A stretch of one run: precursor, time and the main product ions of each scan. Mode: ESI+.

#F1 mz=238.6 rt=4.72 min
152.8:3,
154.4:5,
157.0:4,
162.8:100,
176.7:11,
219.8:8,
220.7:20

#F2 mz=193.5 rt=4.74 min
116.6:9,
134.8:3,
146.9:8,
157.7:7,
161.5:18,
164.9:9,
178.5:12,
179.5:100,
193.7:44

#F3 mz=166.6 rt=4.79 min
103.7:10,
104.8:32,
106.9:11,
110.5:9,
121.1:16,
129.0:13,
133.9:5,
134.9:9,
137.2:11,
138.9:17,
139.6:6,
148.9:100,
149.9:22,
151.4:23,
152.5:85,
166.9:34

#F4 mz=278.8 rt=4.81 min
148.8:92,
162.9:13,
165.2:7,
166.6:82,
172.8:6,
174.5:5,
202.7:2,
203.4:9,
204.5:100,
250.3:12,
278.8:38

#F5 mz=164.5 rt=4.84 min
88.8:15,
102.2:11,
102.8:9,
104.5:49,
118.4:4,
119.7:12,
121.5:14,
122.3:33,
123.0:14,
131.7:10,
132.7:57,
133.4:46,
144.9:15,
147.8:30,
148.7:8,
149.5:100,
150.5:52,
164.7:50

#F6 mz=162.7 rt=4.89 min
104.9:64,
106.8:91,
115.5:20,
116.5:10,
118.7:13,
124.2:19,
130.4:13,
131.1:8,
142.4:11,
144.5:31,
148.6:54,
149.3:2,
162.6:100

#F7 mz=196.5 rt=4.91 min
81.0:3,
113.2:6,
122.9:6,
124.0:2,
127.0:1,
136.9:3,
162.6:14,
163.6:100,
164.5:4,
168.8:6,
178.7:13,
179.4:5,
180.7:21,
181.4:73

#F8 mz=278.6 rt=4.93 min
121.7:12,
148.8:48,
161.0:6,
166.5:25,
180.5:2,
203.2:5,
203.9:4,
204.5:100,
231.7:17,
245.4:8,
248.9:5,
250.1:3,
259.7:4,
261.6:7,
263.4:9,
268.5:47,
278.8:3

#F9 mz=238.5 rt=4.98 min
104.2:4,
106.7:4,
115.8:3,
151.1:7,
160.8:3,
161.7:4,
162.8:100,
194.7:6,
201.7:1,
202.6:7,
203.2:2,
209.7:23,
220.5:11,
221.1:8,
223.4:2,
238.7:8

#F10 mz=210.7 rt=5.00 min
83.4:9,
90.9:10,
92.2:23,
108.8:7,
122.7:7,
148.8:100,
150.9:7,
158.5:5,
168.8:13,
177.6:10,
178.8:8,
182.8:16,
191.6:5,
192.3:13,
192.9:30,
195.4:9,
196.7:6,
210.6:16

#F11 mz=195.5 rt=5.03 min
88.6:10,
106.8:9,
110.9:7,
119.8:5,
122.9:14,
131.0:7,
132.6:13,
138.7:14,
161.5:6,
162.7:100,
163.6:50,
167.0:30,
168.0:6,
176.7:66,
178.1:29,
180.1:32,
181.2:40,
195.8:43

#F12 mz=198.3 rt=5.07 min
94.7:19,
113.9:19,
151.8:50,
152.5:33,
162.3:17,
163.6:21,
165.6:25,
166.8:11,
179.9:99,
180.8:43,
181.8:40,
184.3:34,
188.7:21,
198.1:100

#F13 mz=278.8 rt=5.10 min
112.2:9,
148.8:40,
151.6:5,
166.6:45,
203.5:16,
204.6:100,
246.9:17,
252.3:2,
259.7:6,
261.3:16,
263.7:6

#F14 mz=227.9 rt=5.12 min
137.7:15,
162.7:14,
168.7:5,
177.6:5,
182.9:35,
191.9:14,
192.5:22,
198.4:9,
208.7:31,
209.9:10,
210.7:100,
228.0:18

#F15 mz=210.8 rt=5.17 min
104.6:4,
108.9:8,
122.6:5,
126.3:5,
130.6:3,
132.7:4,
134.5:4,
148.8:100,
154.7:5,
164.7:3,
166.6:11,
175.0:3,
177.7:3,
178.7:5,
191.2:3,
192.8:30,
195.7:4,
211.0:31

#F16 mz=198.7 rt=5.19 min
70.5:14,
85.9:27,
110.5:21,
113.8:14,
133.5:17,
152.4:8,
161.9:11,
162.5:7,
165.4:51,
166.5:19,
167.8:3,
179.7:24,
180.7:100,
183.7:41,
184.4:5,
198.7:28

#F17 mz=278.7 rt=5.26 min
148.8:13,
166.5:8,
204.5:100,
225.6:4,
241.5:5,
279.0:5

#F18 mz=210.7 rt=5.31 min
140.8:2,
148.8:100,
151.8:2,
154.5:2,
163.4:4,
165.0:7,
165.6:3,
166.8:26,
175.0:5,
177.3:4,
191.2:4,
192.8:12,
195.3:9,
196.3:5,
211.0:16

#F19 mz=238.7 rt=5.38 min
149.0:4,
157.7:12,
160.8:11,
162.8:100,
176.4:3,
191.0:4,
192.5:6,
194.7:7,
202.8:10,
205.2:15,
219.5:3,
221.0:17,
225.4:5,
238.9:14

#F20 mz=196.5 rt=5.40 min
96.6:3,
112.7:5,
130.8:2,
154.4:3,
163.6:100,
178.6:26,
180.2:8,
181.4:62,
196.1:2

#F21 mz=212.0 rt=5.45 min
69.5:30,
94.1:30,
114.7:21,
142.6:8,
148.8:100,
150.0:65,
151.8:10,
152.5:10,
153.9:20,
176.7:33,
179.2:12,
182.8:47,
185.7:11,
193.6:23,
194.7:47

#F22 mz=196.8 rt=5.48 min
70.1:9,
86.2:7,
112.8:17,
122.4:17,
123.5:7,
140.8:21,
154.4:14,
161.1:5,
161.7:12,
163.7:60,
164.8:54,
168.7:9,
178.7:61,
180.6:11,
181.4:100,
182.4:31,
189.7:34,
194.5:7

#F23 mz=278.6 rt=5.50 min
148.8:51,
151.8:6,
165.4:4,
166.7:29,
203.3:20,
204.4:100,
218.4:19,
233.1:9,
242.9:5,
246.6:8,
260.7:3,
263.6:5,
278.8:29

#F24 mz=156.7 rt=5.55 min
57.8:20,
58.6:15,
68.8:5,
70.6:17,
92.9:12,
108.7:12,
109.6:7,
110.6:27,
112.0:8,
112.8:8,
114.0:12,
120.9:28,
124.6:45,
128.5:6,
136.9:25,
138.6:100,
141.5:11,
156.7:33

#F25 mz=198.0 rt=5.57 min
85.8:50,
108.8:61,
113.8:44,
144.7:54,
152.8:41,
165.5:13,
178.9:100,
179.6:22,
180.6:22,
183.3:86

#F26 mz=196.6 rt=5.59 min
68.5:12,
85.7:6,
95.0:5,
112.9:5,
120.0:15,
126.5:4,
136.9:8,
140.7:9,
150.7:2,
163.6:94,
164.6:3,
177.9:12,
178.8:23,
179.4:3,
180.4:14,
181.3:100,
182.5:5,
196.8:30

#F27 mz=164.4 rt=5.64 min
101.5:10,
104.5:65,
106.7:12,
116.7:11,
118.6:50,
119.5:21,
123.0:18,
131.0:21,
131.7:22,
132.5:99,
133.6:53,
136.9:17,
144.8:10,
146.8:93,
149.6:100,
150.5:90

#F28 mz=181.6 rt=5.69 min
104.8:11,
105.5:34,
122.8:85,
148.6:93,
153.0:26,
161.0:7,
162.5:100,
163.4:31,
164.7:45,
166.7:66,
167.4:42

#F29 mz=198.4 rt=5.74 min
84.7:16,
85.6:11,
113.9:34,
124.7:10,
125.7:7,
141.8:10,
152.9:10,
162.3:14,
163.0:9,
165.2:30,
170.6:7,
179.6:100,
180.4:8,
181.4:9,
183.3:27

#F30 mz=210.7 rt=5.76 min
121.9:4,
148.8:100,
149.7:4,
151.1:10,
154.9:2,
164.3:6,
166.7:34,
174.7:3,
177.6:14,
178.5:5,
182.9:13,
184.5:2,
192.8:36,
194.3:12,
195.0:6,
196.4:8,
210.9:27

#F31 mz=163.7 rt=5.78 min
89.9:8,
100.6:10,
104.8:9,
105.9:30,
106.6:74,
117.4:7,
119.0:14,
124.4:5,
130.7:8,
131.8:32,
133.7:56,
135.4:15,
136.8:4,
146.5:7,
148.5:45,
149.5:100,
162.1:6,
163.8:71

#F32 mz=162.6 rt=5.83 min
59.7:12,
72.6:14,
88.8:28,
104.7:20,
106.5:35,
116.5:20,
117.9:7,
118.7:21,
120.9:6,
131.1:8,
131.8:23,
134.6:46,
143.2:12,
144.6:35,
145.2:2,
148.6:21,
162.9:100

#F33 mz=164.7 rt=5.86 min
104.6:16,
107.2:7,
117.9:11,
130.4:15,
131.6:24,
132.7:100,
133.4:45,
135.5:14,
138.5:21,
146.4:25,
149.8:48,
150.6:76,
164.8:38

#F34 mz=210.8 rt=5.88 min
94.9:5,
103.4:2,
104.8:3,
122.4:2,
124.8:2,
148.8:100,
163.7:3,
166.7:13,
174.9:7,
177.6:7,
178.6:4,
183.0:10,
191.8:2,
192.7:31,
193.9:9,
195.3:4,
196.5:2,
205.7:5

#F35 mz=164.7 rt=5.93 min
80.9:14,
88.7:14,
89.8:28,
104.7:16,
106.6:9,
107.7:10,
117.4:10,
119.6:13,
131.5:12,
132.7:80,
133.7:31,
145.6:12,
147.8:8,
150.0:100,
150.6:48,
162.7:25,
164.7:48

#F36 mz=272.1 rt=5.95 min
172.8:5,
193.9:11,
240.8:10,
254.5:100,
257.3:25,
272.2:20

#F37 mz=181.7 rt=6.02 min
104.9:56,
105.8:32,
122.0:7,
122.7:87,
123.8:20,
148.5:20,
149.4:33,
152.7:49,
162.8:100,
163.8:31,
165.0:34,
166.5:6,
167.3:27,
181.8:50

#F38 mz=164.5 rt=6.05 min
58.8:9,
103.0:4,
104.8:7,
105.6:10,
107.5:7,
118.1:24,
119.8:16,
120.7:28,
123.8:13,
131.5:77,
132.5:22,
133.5:18,
146.7:47,
149.6:100,
150.5:33,
164.8:23

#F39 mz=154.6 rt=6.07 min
80.8:29,
92.8:10,
99.3:6,
106.7:14,
109.0:27,
109.6:5,
112.8:29,
126.4:58,
135.2:21,
136.5:37,
140.2:6,
154.8:100

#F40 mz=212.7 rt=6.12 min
86.4:12,
149.8:58,
158.9:21,
162.7:4,
165.9:6,
166.7:8,
170.5:23,
176.9:17,
184.1:9,
193.7:28,
194.7:100,
198.5:19,
212.9:78

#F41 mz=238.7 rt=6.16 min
108.5:9,
116.5:10,
118.7:10,
142.9:13,
162.8:100,
191.6:11,
193.0:8,
194.8:6,
198.7:12,
202.2:3,
203.0:2,
209.7:3,
220.7:15,
223.4:14,
224.4:8,
229.5:3,
239.0:9

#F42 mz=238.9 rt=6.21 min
107.7:3,
116.6:3,
124.3:8,
131.7:3,
138.1:2,
139.9:8,
161.9:8,
162.7:100,
169.0:5,
174.9:2,
178.6:8,
180.3:5,
192.5:4,
202.7:10,
203.8:5,
220.7:14,
238.9:4

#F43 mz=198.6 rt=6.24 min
82.8:16,
110.8:18,
113.6:8,
121.2:12,
124.5:17,
136.7:16,
137.7:9,
141.7:35,
166.4:63,
179.7:57,
180.8:100,
183.4:27,
184.2:83,
198.8:26

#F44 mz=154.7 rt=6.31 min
92.7:16,
96.8:26,
99.3:11,
108.8:15,
122.7:5,
126.6:38,
135.5:12,
140.5:100,
154.8:38

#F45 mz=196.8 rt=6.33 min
94.9:23,
112.7:20,
126.8:17,
133.9:5,
150.7:4,
153.9:5,
160.8:21,
163.6:100,
164.7:19,
167.5:10,
168.7:10,
177.7:4,
178.8:38,
179.9:7,
180.6:6,
181.4:88,
182.6:16,
197.0:13

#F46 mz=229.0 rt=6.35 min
82.2:27,
88.9:9,
113.7:7,
115.8:7,
131.8:6,
143.7:7,
154.2:11,
156.8:8,
157.5:30,
159.0:17,
193.8:16,
196.6:11,
210.1:52,
210.9:34,
211.7:58,
217.8:6,
220.8:100,
227.5:15

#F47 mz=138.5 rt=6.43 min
96.8:18,
109.7:11,
119.6:80,
120.8:88,
138.8:100

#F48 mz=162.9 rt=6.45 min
86.6:4,
90.8:3,
100.3:5,
101.8:2,
104.6:4,
106.5:13,
115.9:5,
116.6:3,
118.9:6,
130.9:7,
131.7:4,
133.8:20,
144.9:9,
148.3:14,
149.7:2,
162.8:100

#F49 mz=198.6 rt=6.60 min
114.0:8,
116.8:24,
148.3:21,
150.5:4,
162.8:23,
165.3:8,
166.3:14,
179.6:24,
180.8:100,
183.0:13,
184.1:62,
188.2:4,
194.3:8,
198.8:37

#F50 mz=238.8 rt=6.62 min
90.5:2,
116.6:5,
138.6:3,
145.9:4,
150.6:12,
162.6:100,
192.5:11,
210.9:2,
220.7:6,
224.1:12,
238.8:9

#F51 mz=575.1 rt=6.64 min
198.1:14,
225.9:15,
244.9:4,
312.9:5,
331.0:100,
331.7:9,
427.9:51,
452.8:7,
462.1:12,
470.1:40,
471.3:8,
478.1:5,
503.5:13,
507.5:7,
556.9:20,
557.9:64,
559.3:4,
574.9:87

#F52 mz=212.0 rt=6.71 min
105.8:14,
115.2:17,
120.7:5,
123.1:16,
140.5:21,
149.0:7,
149.8:31,
150.9:7,
162.1:15,
171.4:6,
176.7:13,
183.3:14,
192.8:22,
194.9:100,
200.6:7,
202.3:16,
212.0:7

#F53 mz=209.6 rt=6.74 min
109.7:10,
119.7:32,
120.7:25,
136.5:19,
149.1:20,
174.4:10,
177.7:100,
181.0:67,
191.7:54,
192.8:81,
193.9:24,
195.4:50,
209.7:31

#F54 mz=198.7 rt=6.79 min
82.6:21,
110.3:33,
112.2:46,
113.8:50,
123.0:49,
140.6:20,
148.5:3,
152.5:25,
162.2:14,
162.8:44,
166.9:17,
180.1:100,
180.9:92,
184.2:50,
199.0:84

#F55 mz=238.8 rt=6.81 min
108.7:14,
116.3:25,
118.6:8,
162.8:100,
196.6:4,
206.5:9,
220.1:16,
220.7:10,
223.6:4

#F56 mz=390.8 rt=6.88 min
112.5:3,
146.8:2,
148.9:100,
166.6:39,
244.4:1,
259.1:2,
260.3:20,
278.6:72,
333.6:1,
358.9:1,
361.9:1,
381.0:6

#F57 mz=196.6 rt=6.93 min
56.9:2,
96.5:4,
100.8:2,
108.8:2,
122.9:4,
128.9:2,
138.5:2,
155.0:14,
162.5:6,
163.6:100,
164.7:22,
168.7:8,
178.8:12,
180.8:21,
181.5:39,
182.6:13,
188.5:6,
196.9:23

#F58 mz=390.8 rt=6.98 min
112.1:3,
146.9:1,
148.9:100,
165.8:3,
166.6:48,
244.5:2,
258.3:2,
259.2:2,
259.8:2,
260.4:19,
278.7:74,
355.5:1,
373.0:1,
380.4:2,
381.2:2

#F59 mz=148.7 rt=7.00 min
116.5:100,
118.5:3,
120.7:38,
129.8:7,
130.9:18,
132.5:2,
134.4:89,
136.7:6,
138.7:17,
148.9:93

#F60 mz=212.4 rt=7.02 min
94.6:14,
98.7:2,
128.9:2,
149.8:13,
175.4:8,
178.9:4,
182.6:9,
194.1:1,
194.8:100,
198.7:11,
202.5:11,
205.6:2

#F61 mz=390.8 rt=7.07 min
112.7:2,
120.8:1,
146.5:2,
148.2:2,
148.8:100,
149.9:3,
162.8:2,
166.6:49,
180.7:1,
229.8:1,
244.8:2,
259.1:2,
259.7:3,
260.4:16,
278.1:10,
278.7:69,
333.2:4,
372.9:1

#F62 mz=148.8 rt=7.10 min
72.6:8,
80.8:3,
104.1:11,
115.7:26,
116.5:100,
118.1:4,
120.5:19,
129.7:4,
130.6:14,
131.4:5,
133.4:13,
134.4:77,
138.4:38,
148.8:81

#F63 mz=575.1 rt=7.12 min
225.7:33,
243.9:3,
244.9:21,
313.0:15,
330.7:26,
331.8:16,
345.8:2,
416.7:3,
427.0:8,
428.1:29,
429.1:6,
470.1:21,
531.4:2,
539.1:8,
541.9:3,
557.2:25,
558.1:44,
575.0:100

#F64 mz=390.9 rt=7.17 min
112.5:3,
148.9:100,
162.8:1,
166.6:61,
243.9:3,
244.7:3,
259.5:2,
260.4:17,
277.5:1,
278.6:68,
333.7:1,
380.3:2,
381.2:2,
390.9:2

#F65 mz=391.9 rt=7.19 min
112.5:4,
120.8:2,
148.9:100,
149.7:6,
162.8:2,
166.0:2,
166.7:54,
180.8:1,
244.8:2,
258.8:3,
259.5:2,
260.4:36,
261.7:2,
278.7:97,
279.7:5,
373.8:1

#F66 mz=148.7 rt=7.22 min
88.7:5,
92.7:4,
114.9:14,
116.6:100,
120.0:4,
120.7:19,
124.8:4,
129.7:14,
134.4:69,
148.9:67

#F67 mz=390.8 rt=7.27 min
112.5:3,
148.9:100,
166.7:52,
180.6:2,
190.5:1,
244.4:4,
259.2:3,
260.4:18,
277.8:8,
278.6:72,
296.4:1,
354.8:2,
380.6:2,
381.6:2

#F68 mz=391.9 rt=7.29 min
112.2:2,
112.9:1,
148.9:100,
149.9:5,
166.7:39,
167.7:2,
180.5:2,
244.9:3,
258.8:2,
259.6:6,
260.4:25,
278.7:91,
279.7:7,
299.8:1,
362.7:2

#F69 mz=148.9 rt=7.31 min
92.3:3,
99.8:3,
102.4:3,
116.4:100,
117.9:4,
130.6:16,
131.8:12,
133.7:35,
134.4:71,
138.5:5,
148.9:71

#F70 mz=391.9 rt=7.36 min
112.0:1,
112.6:2,
147.2:3,
148.1:1,
148.9:89,
149.9:6,
166.7:45,
180.4:2,
255.0:1,
259.6:7,
260.5:28,
261.6:2,
277.7:4,
278.7:100,
279.7:5

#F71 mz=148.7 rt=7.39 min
72.5:5,
86.6:4,
92.4:3,
104.8:10,
106.4:3,
116.5:100,
120.6:13,
129.7:3,
130.4:6,
134.5:28,
148.9:54

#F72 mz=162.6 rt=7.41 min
104.8:11,
106.6:74,
116.6:12,
117.5:17,
118.7:16,
120.6:4,
130.6:41,
144.0:47,
144.8:42,
148.4:70,
162.9:100

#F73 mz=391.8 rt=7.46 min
112.5:7,
146.9:2,
148.9:100,
149.9:3,
166.7:44,
244.7:4,
246.8:1,
258.9:2,
260.3:29,
261.3:2,
277.7:3,
278.6:97,
279.8:4,
332.1:1,
373.8:2

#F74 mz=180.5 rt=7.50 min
104.6:24,
105.8:5,
106.5:8,
119.3:9,
120.4:21,
122.7:18,
124.6:37,
148.2:56,
148.9:30,
151.0:12,
151.7:10,
152.8:4,
162.8:100,
166.4:28,
180.9:50

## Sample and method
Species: Pseudomonas aeruginosa
Instrument: LCQ Advantage
Study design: Pseudomonas aeruginosa PA14 was grown with or without the bile acid taurolithocholic acid (TLCA) to see how it alters specialized metabolism. Extracts were separated into fractions A-G and analysed by tandem MS, with media-only and media plus TLCA controls.
Strain: PA14
Treatment: taurolithocholic acid (TLCA)
Data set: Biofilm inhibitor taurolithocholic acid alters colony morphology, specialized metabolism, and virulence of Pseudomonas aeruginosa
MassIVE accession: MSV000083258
